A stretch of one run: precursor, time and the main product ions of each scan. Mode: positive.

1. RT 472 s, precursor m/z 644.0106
# Product m/z;norm. int.
121.012;9
130.063;10
138.058;8
146.105;14
171.024;13
175.138;12
249.098;13
322.169;9
519.245;8
587.578;9
641.439;100
641.808;14
641.940;72
642.440;25

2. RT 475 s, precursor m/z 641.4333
# Product m/z;norm. int.
117.095;6
118.098;10
171.005;6
184.883;8
257.254;7
260.813;6
303.184;7
332.301;12
352.286;6
374.277;6
448.286;10
536.442;7
639.456;9
641.433;100

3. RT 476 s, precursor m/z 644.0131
# Product m/z;norm. int.
184.085;8
251.147;7
261.125;7
286.941;7
312.098;7
317.132;7
337.088;8
377.214;6
392.306;6
528.816;6
640.912;11
641.435;56
641.936;100
642.441;38

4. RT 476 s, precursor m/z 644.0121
# Product m/z;norm. int.
177.018;11
217.021;12
281.151;8
287.074;8
347.173;9
349.100;8
361.173;8
378.986;8
445.381;9
497.897;14
641.432;100
641.944;46
642.435;17
644.010;9

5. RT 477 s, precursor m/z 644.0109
# Product m/z;norm. int.
153.004;16
161.050;12
302.798;13
312.077;12
515.360;14
522.172;16
548.468;11
578.044;15
581.432;15
582.860;12
640.441;10
641.431;70
641.939;100
642.438;24

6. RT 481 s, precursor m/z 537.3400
# Product m/z;norm. int.
184.884;20
191.110;13
213.071;29
269.161;17
285.130;18
365.196;20
377.191;21
389.123;15
421.268;13
423.202;24
438.350;14
477.335;31
535.318;16
537.336;100

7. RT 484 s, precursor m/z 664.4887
# Product m/z;norm. int.
136.060;10
138.059;15
141.161;10
152.998;11
161.961;10
236.062;11
285.237;18
373.957;11
391.313;11
439.217;16
505.320;13
523.480;40
622.030;100
623.026;12

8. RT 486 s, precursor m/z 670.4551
# Product m/z;norm. int.
155.083;5
175.150;6
210.111;6
235.129;7
259.169;6
371.299;8
546.453;6
555.304;6
557.345;6
568.419;6
622.018;18
622.880;7
623.031;13
670.451;100

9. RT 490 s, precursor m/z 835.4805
# Product m/z;norm. int.
125.062;6
163.036;6
191.139;8
240.970;9
357.142;8
360.333;6
567.337;6
602.798;12
625.331;6
634.531;6
732.469;7
817.385;7
833.457;11
835.479;100

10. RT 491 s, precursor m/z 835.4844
# Product m/z;norm. int.
143.083;11
184.038;11
244.092;11
245.132;15
337.220;20
394.222;11
409.002;14
463.295;11
490.238;14
512.139;12
527.307;12
647.266;15
694.444;11
835.490;100

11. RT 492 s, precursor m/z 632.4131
# Product m/z;norm. int.
124.052;17
175.127;17
207.140;19
211.099;26
217.142;16
293.165;31
294.169;17
308.140;19
460.234;25
516.307;21
570.374;25
572.393;52
630.641;16
632.413;100

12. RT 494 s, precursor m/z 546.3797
# Product m/z;norm. int.
95.052;17
139.039;15
165.048;18
166.052;17
183.063;14
251.034;14
265.072;20
311.298;15
325.082;16
434.253;57
489.324;37
493.999;27
544.347;27
546.373;100

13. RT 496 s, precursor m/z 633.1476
# Product m/z;norm. int.
207.086;9
248.126;46
266.142;56
281.049;11
284.148;13
293.173;58
294.177;17
329.239;14
357.076;35
358.071;10
477.311;13
479.309;10
492.342;15
633.149;100

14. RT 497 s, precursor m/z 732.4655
# Product m/z;norm. int.
105.036;8
232.176;6
245.148;6
260.164;6
299.190;5
306.170;28
526.290;6
560.308;9
561.325;11
590.522;7
612.417;13
672.442;24
673.446;7
732.467;100

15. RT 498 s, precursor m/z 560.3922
# Product m/z;norm. int.
177.084;100
178.085;12
181.102;13
193.118;34
209.136;12
236.123;41
237.127;14
276.131;29
281.165;28
309.196;12
336.142;22
448.261;95
449.276;13
500.375;19

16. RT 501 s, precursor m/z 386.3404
# Product m/z;norm. int.
119.082;5
121.100;5
122.100;6
135.115;5
159.115;6
163.152;7
169.140;5
213.167;6
257.266;11
304.262;18
305.225;5
305.260;6
384.340;6
386.345;100

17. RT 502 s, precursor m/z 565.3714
# Product m/z;norm. int.
121.108;15
123.113;16
133.061;32
171.120;24
181.085;29
190.153;15
193.147;16
197.080;100
200.908;16
251.193;18
310.304;16
451.223;48
465.257;15
563.358;65

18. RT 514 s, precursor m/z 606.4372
# Product m/z;norm. int.
189.126;45
217.124;43
258.148;64
276.159;100
277.160;28
295.204;85
322.166;81
323.169;25
336.183;87
382.187;16
434.287;37
435.293;17
448.303;19
606.441;68

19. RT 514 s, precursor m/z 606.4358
# Product m/z;norm. int.
190.124;21
217.122;43
235.132;24
258.147;44
276.157;100
277.159;13
322.159;53
323.172;24
336.177;44
337.179;13
364.174;26
434.289;43
494.311;13
606.437;43

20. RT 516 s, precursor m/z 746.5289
# Product m/z;norm. int.
117.104;20
175.130;41
189.158;16
195.003;100
197.111;16
389.264;26
419.207;19
448.295;17
505.353;21
563.380;23
603.531;25
605.556;17
621.418;21
668.505;17

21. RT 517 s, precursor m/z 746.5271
# Product m/z;norm. int.
117.087;44
195.004;100
195.029;36
233.177;64
313.200;43
371.242;52
447.299;45
563.366;43
580.357;37
603.536;42
663.496;40
680.488;51
735.477;36
743.479;49

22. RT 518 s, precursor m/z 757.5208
# Product m/z;norm. int.
140.068;11
166.110;11
175.131;25
176.134;11
184.075;18
233.180;9
254.136;10
284.810;17
338.156;9
445.225;11
492.294;10
575.497;16
601.505;12
757.519;100

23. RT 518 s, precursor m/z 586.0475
# Product m/z;norm. int.
118.086;10
187.073;12
193.049;11
211.067;10
290.104;11
311.922;12
394.952;10
418.138;14
475.990;14
486.250;10
496.024;10
558.021;100
559.021;13
583.262;14

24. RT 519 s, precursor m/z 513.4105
# Product m/z;norm. int.
167.997;5
184.877;5
189.153;4
191.088;4
193.133;6
247.065;5
250.221;4
280.142;4
293.192;5
371.790;4
373.797;4
432.295;4
458.209;4
513.411;100

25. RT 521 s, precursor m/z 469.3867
# Product m/z;norm. int.
167.068;11
240.235;15
254.167;3
257.263;9
268.271;7
268.284;8
285.108;9
285.288;10
296.302;6
311.191;7
408.122;9
415.186;6
467.781;9
469.387;100

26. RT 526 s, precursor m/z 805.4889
# Product m/z;norm. int.
149.060;10
163.108;17
267.120;9
415.174;100
416.180;26
471.236;63
472.234;23
527.300;75
528.302;24
563.228;13
619.292;10
675.349;19
676.363;8
731.413;10

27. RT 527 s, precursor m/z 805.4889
# Product m/z;norm. int.
149.058;12
163.109;13
267.125;10
415.176;76
416.182;18
471.240;86
472.243;20
473.239;10
527.302;100
528.306;22
563.240;19
564.234;18
581.245;10
619.293;18

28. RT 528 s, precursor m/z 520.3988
# Product m/z;norm. int.
149.095;7
163.110;6
190.120;7
191.105;27
209.116;9
232.131;13
237.109;6
250.143;100
251.145;22
278.137;11
279.142;9
296.150;19
408.275;9
520.397;19

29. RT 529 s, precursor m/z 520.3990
# Product m/z;norm. int.
118.968;9
183.134;9
190.126;12
191.100;9
208.133;12
209.117;12
232.130;19
250.145;100
251.143;15
278.150;15
279.146;10
296.151;27
408.275;12
520.401;28

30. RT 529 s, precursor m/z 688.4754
# Product m/z;norm. int.
251.091;7
262.144;6
280.152;7
290.138;6
308.147;12
516.329;8
549.482;9
550.494;6
551.495;6
574.339;6
576.346;8
628.449;9
686.454;6
688.472;100

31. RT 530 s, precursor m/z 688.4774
# Product m/z;norm. int.
217.120;4
244.131;4
251.089;8
262.137;4
308.147;7
516.325;14
549.487;15
577.376;4
626.442;7
628.457;17
629.465;12
630.467;5
686.458;10
688.475;100

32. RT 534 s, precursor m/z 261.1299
# Product m/z;norm. int.
115.962;10
147.022;6
261.130;100

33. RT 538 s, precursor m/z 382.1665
# Product m/z;norm. int.
107.087;8
119.086;7
159.079;8
165.975;28
166.984;12
199.927;4
199.965;100
200.961;9
201.961;24
271.976;8
298.313;22
299.037;4
299.319;10
380.386;8

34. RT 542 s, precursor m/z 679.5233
# Product m/z;norm. int.
173.074;23
279.130;75
297.143;15
335.276;16
353.199;23
391.260;100
392.259;27
409.263;18
483.341;27
509.456;16
537.490;57
538.487;18
596.485;19
677.410;31

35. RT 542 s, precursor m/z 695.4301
# Product m/z;norm. int.
117.100;14
164.114;14
194.128;13
197.101;12
207.109;11
226.222;15
241.084;15
280.131;12
281.147;13
386.213;13
523.469;23
551.512;27
597.494;11
695.428;100

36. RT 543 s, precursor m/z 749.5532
# Product m/z;norm. int.
167.082;15
176.992;14
185.959;13
195.003;43
281.278;15
316.272;16
321.141;16
449.157;18
564.500;12
577.529;16
579.350;12
611.522;14
659.288;15
749.551;100

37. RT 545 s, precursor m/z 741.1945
# Product m/z;norm. int.
221.082;27
225.041;36
239.093;49
281.051;98
282.052;27
299.059;100
300.061;55
301.055;23
341.016;36
344.972;24
355.065;30
359.026;46
360.024;32
415.033;35

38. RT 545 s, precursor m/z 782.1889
# Product m/z;norm. int.
109.072;6
285.013;8
323.156;11
334.209;6
355.077;12
357.064;24
358.060;7
417.028;8
435.280;6
436.332;6
447.117;6
622.041;6
779.544;9
782.189;100

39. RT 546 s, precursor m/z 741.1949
# Product m/z;norm. int.
149.043;18
167.053;32
221.083;21
225.038;32
281.048;64
282.050;18
299.060;100
300.061;34
341.016;52
342.019;20
355.075;26
359.027;45
360.032;18
415.031;36

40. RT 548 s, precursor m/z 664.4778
# Product m/z;norm. int.
188.141;9
216.133;16
278.137;25
303.226;14
334.198;11
380.204;37
440.220;13
446.327;9
510.363;11
552.354;23
553.346;9
622.030;14
662.496;20
664.472;100

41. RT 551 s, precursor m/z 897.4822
# Product m/z;norm. int.
163.109;19
205.120;12
219.103;8
297.111;9
415.174;32
416.181;9
471.238;10
563.228;100
564.228;31
565.245;9
619.295;44
620.294;18
675.346;38
676.365;25

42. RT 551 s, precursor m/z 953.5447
# Product m/z;norm. int.
163.111;39
164.111;13
415.175;22
563.226;100
564.226;15
619.290;60
620.297;28
675.345;34
676.358;26
677.354;15
729.281;13
731.409;37
732.418;15
733.427;16

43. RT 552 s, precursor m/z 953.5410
# Product m/z;norm. int.
149.168;20
163.132;19
267.138;19
415.175;44
527.293;20
563.223;100
564.220;39
589.515;22
619.294;86
675.356;48
676.329;17
676.370;17
729.290;34
731.411;58

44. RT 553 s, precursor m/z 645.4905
# Product m/z;norm. int.
177.087;100
178.095;6
193.122;24
237.139;6
245.114;6
265.177;15
309.200;18
337.236;10
338.242;7
378.232;20
381.263;8
406.222;13
497.389;8
536.366;6

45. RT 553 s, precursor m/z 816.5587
# Product m/z;norm. int.
109.100;8
254.128;8
293.164;8
319.230;7
334.171;9
360.141;7
363.136;7
531.751;8
756.542;9
757.581;8
792.043;7
814.539;36
815.039;23
816.550;100

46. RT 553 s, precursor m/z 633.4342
# Product m/z;norm. int.
135.117;23
197.085;23
241.070;31
265.191;23
285.154;18
295.234;24
317.931;18
332.222;27
371.318;19
391.277;17
521.302;54
523.317;33
524.327;28
633.428;100

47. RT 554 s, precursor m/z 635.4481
# Product m/z;norm. int.
97.099;6
131.078;6
173.092;7
173.128;6
209.089;6
294.214;5
409.173;8
448.200;7
521.302;11
521.445;7
523.325;21
524.321;11
633.430;31
635.447;100

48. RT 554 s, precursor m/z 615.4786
# Product m/z;norm. int.
151.073;29
177.043;19
177.085;100
178.086;12
193.121;44
195.065;33
197.077;10
213.076;15
223.059;23
241.067;60
265.180;12
309.198;20
337.240;29
470.353;13

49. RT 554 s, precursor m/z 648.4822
# Product m/z;norm. int.
177.087;45
178.088;19
188.105;36
190.120;100
245.118;30
265.175;29
286.145;89
304.149;26
322.164;36
332.217;17
378.223;27
406.219;22
407.228;22
646.424;19

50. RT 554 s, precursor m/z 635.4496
# Product m/z;norm. int.
107.084;8
309.046;7
409.187;16
469.206;6
501.266;7
501.294;7
521.316;32
522.317;12
523.320;24
524.328;10
632.481;7
633.372;6
633.438;36
635.453;100

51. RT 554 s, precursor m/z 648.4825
# Product m/z;norm. int.
190.122;56
226.123;25
227.107;29
245.114;35
258.151;22
276.170;18
286.141;64
287.140;24
304.154;44
305.158;20
337.208;16
360.214;24
378.228;100
406.216;57

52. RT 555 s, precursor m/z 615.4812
# Product m/z;norm. int.
167.069;12
169.049;43
169.082;19
177.085;100
178.086;26
193.114;50
195.060;24
197.075;17
213.074;17
221.037;16
223.056;20
309.198;33
337.230;26
394.228;11

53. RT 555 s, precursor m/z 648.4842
# Product m/z;norm. int.
188.104;28
190.121;61
245.120;30
276.157;25
286.146;100
304.149;53
322.165;53
350.160;23
378.230;44
379.228;33
406.220;44
434.300;23
490.350;31
648.490;34

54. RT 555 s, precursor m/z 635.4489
# Product m/z;norm. int.
135.116;10
176.152;9
229.202;9
377.205;10
409.170;10
465.248;15
492.310;9
521.293;17
522.314;10
523.328;12
524.318;11
577.374;13
633.438;100
635.450;91

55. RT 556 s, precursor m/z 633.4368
# Product m/z;norm. int.
133.092;7
175.145;8
197.081;14
199.086;7
239.105;8
321.190;8
373.239;7
383.146;9
410.201;8
467.186;8
521.292;26
522.306;16
523.311;13
633.430;100

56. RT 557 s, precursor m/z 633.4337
# Product m/z;norm. int.
176.103;22
197.085;19
229.069;14
235.148;14
336.030;15
397.211;14
409.172;17
449.227;15
465.222;14
486.368;14
521.298;100
522.304;36
579.371;13
631.530;15

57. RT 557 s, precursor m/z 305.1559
# Product m/z;norm. int.
147.065;13
200.083;11
216.881;10
260.229;5
305.154;100

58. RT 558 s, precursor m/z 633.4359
# Product m/z;norm. int.
165.089;11
201.095;17
259.164;12
265.194;14
335.106;13
385.360;15
521.305;53
547.481;10
563.318;11
565.200;16
578.358;11
631.407;31
631.459;16
633.432;100

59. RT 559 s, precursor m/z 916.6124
# Product m/z;norm. int.
150.064;16
164.010;20
190.904;17
273.255;15
284.952;13
378.193;34
570.363;13
576.514;14
744.535;22
856.589;19
857.608;14
914.574;18
914.606;14
916.622;100

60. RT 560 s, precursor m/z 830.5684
# Product m/z;norm. int.
226.114;6
226.917;7
295.111;8
378.196;8
417.238;10
429.396;7
575.372;7
589.515;12
659.262;8
770.553;11
771.549;6
828.576;8
829.063;7
830.578;100

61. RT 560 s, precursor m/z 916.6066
# Product m/z;norm. int.
214.103;15
259.196;12
358.152;14
361.110;13
376.181;12
405.149;13
420.215;15
675.352;14
684.438;13
749.501;13
752.537;13
912.620;13
913.185;12
916.611;100

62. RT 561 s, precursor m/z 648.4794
# Product m/z;norm. int.
168.072;28
190.125;67
211.057;79
227.106;39
229.071;26
276.116;28
286.146;100
304.156;50
305.152;31
350.158;63
416.282;27
475.294;26
490.350;33
535.311;27

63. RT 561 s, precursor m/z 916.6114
# Product m/z;norm. int.
95.086;47
195.064;60
298.806;47
314.171;100
322.262;47
335.132;47
346.169;46
360.185;68
373.135;50
378.185;75
409.027;49
459.255;62
477.339;53
856.586;52

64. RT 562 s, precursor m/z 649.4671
# Product m/z;norm. int.
149.055;6
151.035;6
213.075;11
229.064;7
294.129;8
365.195;8
406.255;7
535.327;15
536.311;7
537.338;32
538.342;11
589.450;11
647.452;35
649.470;100

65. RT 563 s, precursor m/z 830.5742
# Product m/z;norm. int.
133.102;5
171.110;5
288.162;7
352.167;8
416.220;6
546.303;6
658.424;7
718.443;21
755.493;17
756.515;5
770.563;15
771.516;12
828.540;7
830.576;100

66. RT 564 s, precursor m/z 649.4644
# Product m/z;norm. int.
123.119;5
185.075;7
213.075;41
294.133;15
305.167;7
423.204;7
425.206;5
477.316;10
535.321;7
537.344;17
538.344;4
589.441;16
647.450;37
649.467;100

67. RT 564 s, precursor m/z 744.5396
# Product m/z;norm. int.
195.001;28
244.136;5
253.154;6
308.148;10
309.155;5
572.398;8
630.389;7
632.396;7
684.509;12
685.520;12
688.524;6
701.428;7
742.520;14
744.538;100

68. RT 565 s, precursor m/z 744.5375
# Product m/z;norm. int.
244.132;6
288.130;6
290.134;6
308.147;9
424.278;6
460.262;11
572.389;13
573.392;8
630.408;10
632.403;8
684.523;18
685.520;11
742.520;22
744.540;100

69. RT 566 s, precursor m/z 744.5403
# Product m/z;norm. int.
195.001;8
244.127;3
262.147;3
306.139;3
308.150;6
309.151;3
460.259;3
572.392;5
573.392;4
632.416;4
684.520;15
685.504;4
742.520;12
744.538;100

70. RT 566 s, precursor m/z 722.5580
# Product m/z;norm. int.
95.081;29
216.138;40
218.151;18
244.133;49
262.146;26
272.126;36
280.150;21
289.118;19
290.134;66
308.152;100
309.151;61
326.157;20
551.505;22
568.345;20

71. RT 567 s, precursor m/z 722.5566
# Product m/z;norm. int.
120.964;9
174.131;11
216.138;21
234.148;17
244.129;32
245.135;15
250.144;11
262.140;32
272.119;13
280.146;14
290.132;24
306.128;14
308.145;100
309.142;15

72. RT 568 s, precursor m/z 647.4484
# Product m/z;norm. int.
165.058;10
211.058;24
212.063;8
213.074;20
304.147;10
363.183;10
423.205;14
475.310;23
476.315;8
535.328;35
536.336;8
537.360;8
587.431;10
647.458;100

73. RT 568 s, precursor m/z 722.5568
# Product m/z;norm. int.
216.137;26
234.147;21
235.132;9
244.133;20
248.128;9
251.096;23
262.144;39
272.130;11
280.150;18
290.138;37
291.146;11
308.148;100
309.151;21
453.214;11

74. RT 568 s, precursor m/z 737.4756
# Product m/z;norm. int.
244.134;3
253.127;2
260.130;2
262.146;3
290.131;3
306.121;3
308.148;4
309.158;2
363.165;2
575.412;2
597.494;2
691.587;2
735.433;3
737.475;100

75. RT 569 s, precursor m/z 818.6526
# Product m/z;norm. int.
306.134;32
313.264;27
341.015;34
355.077;30
389.202;30
401.003;34
548.392;29
594.421;39
648.452;28
649.389;26
649.510;27
706.510;100
756.650;27
814.539;34

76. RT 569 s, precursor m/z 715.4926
# Product m/z;norm. int.
121.097;21
143.081;16
164.015;11
173.131;100
194.999;25
238.077;12
255.205;56
265.195;12
327.231;51
328.232;33
523.460;22
575.509;11
577.505;12
585.313;11

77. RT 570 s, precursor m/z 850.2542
# Product m/z;norm. int.
223.061;37
225.038;17
266.998;18
281.049;28
285.010;22
299.060;45
300.060;19
341.009;28
355.066;100
356.067;67
357.065;37
359.023;39
371.096;50
429.087;35

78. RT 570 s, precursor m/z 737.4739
# Product m/z;norm. int.
117.069;7
194.040;7
262.141;7
280.149;7
290.135;7
308.148;25
550.417;7
575.432;18
597.473;13
598.483;7
689.434;8
734.492;9
735.497;11
737.470;100

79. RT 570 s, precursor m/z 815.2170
# Product m/z;norm. int.
147.060;19
221.084;26
239.093;29
267.000;18
281.053;31
285.003;36
299.062;51
300.059;20
342.016;18
344.984;20
355.070;100
356.067;27
357.066;27
359.025;22

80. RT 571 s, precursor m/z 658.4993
# Product m/z;norm. int.
225.070;4
320.121;3
370.239;4
416.250;3
417.263;3
432.234;3
434.259;9
544.362;22
545.377;4
546.375;29
547.377;12
560.920;3
656.485;57
658.502;100

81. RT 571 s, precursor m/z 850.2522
# Product m/z;norm. int.
217.107;38
223.064;19
281.053;15
285.009;13
297.091;16
299.063;24
341.019;22
355.073;100
356.072;31
357.075;12
359.036;25
371.108;24
429.091;32
445.117;13

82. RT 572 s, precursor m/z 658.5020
# Product m/z;norm. int.
370.234;3
415.232;2
416.241;5
432.236;6
433.242;3
434.243;7
435.248;2
544.359;18
545.361;6
546.375;22
547.308;3
547.377;7
656.480;30
658.500;100

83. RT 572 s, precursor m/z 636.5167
# Product m/z;norm. int.
150.084;14
163.110;17
190.079;8
192.138;51
208.133;9
218.116;23
220.098;28
225.077;11
236.135;9
246.102;9
262.114;30
263.107;9
264.121;100
265.115;10

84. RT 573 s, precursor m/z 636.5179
# Product m/z;norm. int.
138.051;4
150.093;7
163.113;14
168.100;5
190.121;22
192.137;35
208.128;5
218.116;13
236.125;11
247.111;5
262.105;9
264.124;100
265.123;20
453.216;5

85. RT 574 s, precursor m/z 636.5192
# Product m/z;norm. int.
150.089;15
163.107;10
165.131;9
181.117;7
190.121;20
192.137;36
208.132;8
216.096;7
218.115;21
220.134;6
236.123;20
238.150;6
264.123;100
265.124;16

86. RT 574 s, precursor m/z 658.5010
# Product m/z;norm. int.
195.073;2
225.073;2
227.089;2
265.124;2
416.255;2
434.253;12
435.254;3
544.348;3
546.378;40
547.377;14
548.374;2
550.346;2
656.477;3
658.500;100

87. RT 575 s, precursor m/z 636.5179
# Product m/z;norm. int.
150.090;13
163.113;15
173.094;7
190.122;28
191.126;9
192.137;25
207.065;9
218.110;10
236.130;11
262.118;7
264.119;100
265.123;13
310.307;12
453.212;7

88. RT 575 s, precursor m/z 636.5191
# Product m/z;norm. int.
99.093;16
133.132;19
163.110;27
190.120;16
192.137;23
193.145;20
236.130;32
236.152;18
264.119;100
265.128;14
310.307;21
453.204;33
579.364;14
580.351;21

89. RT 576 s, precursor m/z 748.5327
# Product m/z;norm. int.
195.000;63
312.226;17
339.301;16
425.275;15
477.342;14
563.491;23
576.394;24
578.456;25
662.509;14
688.512;68
689.521;33
745.551;29
746.535;15
748.525;100

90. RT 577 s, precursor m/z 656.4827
# Product m/z;norm. int.
111.105;17
124.082;12
180.075;10
265.255;12
320.107;13
331.133;11
416.240;11
432.234;13
434.224;12
544.364;35
546.374;29
546.493;13
548.390;12
656.485;100

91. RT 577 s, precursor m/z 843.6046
# Product m/z;norm. int.
124.084;9
215.179;10
305.110;9
323.158;13
341.186;9
395.107;10
511.180;9
590.996;9
603.492;11
629.428;9
675.468;11
761.615;15
783.605;12
843.602;100

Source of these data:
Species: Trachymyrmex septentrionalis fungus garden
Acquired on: maXis
Study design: Fungus gardens of the ant Trachymyrmex septentrionalis were extracted and profiled by LC-MS/MS for metabolomics. Samples are numbered fungus garden extracts with no explicit treatment groups, alongside methanol blanks and standard mixes.
Run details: extract: DCM:MeOH 2:1; method: C18 UHPLC, maXis Q-TOF ESI; material: fungus garden
Study: 20180213 NSF FGA metadata MassIVE
